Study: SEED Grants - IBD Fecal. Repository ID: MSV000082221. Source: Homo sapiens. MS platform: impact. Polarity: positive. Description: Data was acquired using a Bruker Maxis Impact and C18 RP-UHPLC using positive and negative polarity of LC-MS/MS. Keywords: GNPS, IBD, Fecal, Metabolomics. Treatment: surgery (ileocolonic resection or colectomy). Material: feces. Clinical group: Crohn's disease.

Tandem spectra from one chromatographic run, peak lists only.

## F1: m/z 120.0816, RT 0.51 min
mz,intensity
103.0556,100
91.0566,36
105.0460,24
120.0817,15
104.0591,12
118.0664,11
102.0470,9
77.0418,9
81.0367,7
78.0443,4

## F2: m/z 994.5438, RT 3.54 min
mz,intensity
768.3776,100
769.3803,40
994.5463,26
671.3241,14
770.3849,10
672.3263,5
574.2682,3
508.2388,2

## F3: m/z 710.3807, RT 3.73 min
mz,intensity
247.1434,100
219.1491,65
457.2346,46
360.2278,42
120.0807,36
457.7361,22
233.1650,17
248.1444,16
220.1496,16
361.2320,14

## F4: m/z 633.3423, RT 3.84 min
mz,intensity
633.3387,100
630.3340,29
630.8295,19
631.3245,9
333.0603,6
481.2634,6
437.2345,4
305.1602,4
349.1803,4
133.0874,3

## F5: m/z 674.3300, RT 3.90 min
mz,intensity
229.1544,100
355.1603,50
133.0883,35
159.1131,34
349.1809,32
261.1299,31
437.2346,28
226.1166,26
305.1553,23
341.1509,22

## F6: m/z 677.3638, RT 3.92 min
mz,intensity
677.3642,100
674.3569,37
674.8601,18
675.3596,9
177.1102,6
133.0839,5
305.1595,5
675.8569,5
481.2564,4
525.2901,4

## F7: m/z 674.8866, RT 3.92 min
mz,intensity
133.0882,100
437.2408,63
393.2068,59
229.1545,55

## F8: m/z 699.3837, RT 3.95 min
mz,intensity
699.3765,100
696.3671,25
696.8725,18
697.3682,12
305.1590,7
481.2621,6
177.1118,5
133.0876,5
136.0767,5
393.2076,4

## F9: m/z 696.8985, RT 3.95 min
mz,intensity
393.2067,100
437.2386,99
133.0871,97
177.1130,69
134.0889,66
303.1719,63
305.1506,59
89.0630,50

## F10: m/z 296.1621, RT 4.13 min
mz,intensity
124.0768,100
285.1604,67
211.1226,57
110.0614,54
164.0704,45
125.0824,36
96.0815,30
212.1291,28
225.1378,26
136.0750,26

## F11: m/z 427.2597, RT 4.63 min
mz,intensity
355.2632,100
425.2089,59
353.2464,41
365.1909,38
356.2703,26
371.2622,20
337.2531,19
145.1039,17
133.1029,15
213.1639,14

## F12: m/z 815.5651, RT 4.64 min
mz,intensity
355.2632,100
373.2733,45
387.2529,33
371.2586,26
389.2670,26
356.2651,22
369.2428,21
351.2325,19
353.2480,19
374.2770,14

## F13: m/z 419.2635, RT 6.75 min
mz,intensity
355.2637,100
411.2202,46
356.2669,26
412.2269,16
393.2096,14
213.1641,9
159.1162,8
394.2143,8
245.1560,6
147.1160,6

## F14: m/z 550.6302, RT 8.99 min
mz,intensity
550.6293,100
298.3542,3

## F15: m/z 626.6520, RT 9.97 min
mz,intensity
623.0318,100
624.0331,75
541.0076,14
542.0095,7
478.9925,7
559.0264,6
477.0009,6
625.0385,5
477.9938,5
622.0255,5

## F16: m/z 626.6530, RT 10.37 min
mz,intensity
623.0331,100
624.0334,63
541.0070,15
542.0087,11
625.0329,8
559.0180,7
190.9014,7
478.9899,7
476.9998,6
540.0077,6

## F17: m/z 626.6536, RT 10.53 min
mz,intensity
623.0316,100
624.0336,59
541.0076,13
542.0085,7
625.0372,7
622.0340,5
559.0208,5
478.9909,4
190.9000,4
477.0003,3

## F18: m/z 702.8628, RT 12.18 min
mz,intensity
226.9512,100
158.9638,25
362.9270,12
294.9389,8
227.9549,5
430.9158,5
90.9787,4
